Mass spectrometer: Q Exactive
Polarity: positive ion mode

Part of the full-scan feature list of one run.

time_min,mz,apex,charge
2.70,139.050,1.4e5,-
2.70,223.092,1.3e5,-
2.70,485.129,1.2e5,-
2.70,530.098,1.2e5,-
2.70,95.024,1.1e5,-
2.70,385.273,6.2e4,-
2.70,776.553,6.1e4,-
2.70,836.541,5.8e4,-
2.70,720.550,5.4e4,-
2.70,779.576,4.6e4,-
2.70,870.692,4.5e4,-
2.72,228.048,3.7e5,-
2.72,491.060,2.0e5,-
2.72,110.024,1.9e5,-
2.72,543.066,1.4e5,-
2.72,213.160,9.4e4,-
2.72,487.130,8.8e4,-
2.72,101.071,7.2e4,-
2.72,300.091,6.2e4,-
2.72,248.076,6.2e4,-
2.72,206.102,5.8e4,-
2.72,175.090,4.7e4,-
2.75,332.331,2.2e5,-
2.75,269.074,9.2e4,-
2.75,104.034,9.1e4,-
2.75,257.076,8.0e4,-
2.77,298.096,1.1e5,-
2.77,453.104,9.2e4,-
2.77,75.055,7.2e4,-
2.80,486.126,4.9e5,-
2.80,155.082,3.3e5,-
2.80,491.081,1.5e5,-
2.80,208.154,1.4e5,-
2.80,228.086,1.3e5,-
2.80,260.076,1.1e5,-
2.80,435.316,7.1e4,-
2.80,169.097,6.8e4,-
2.80,678.505,5.9e4,-
2.80,143.045,5.2e4,-
2.80,663.452,4.5e4,-
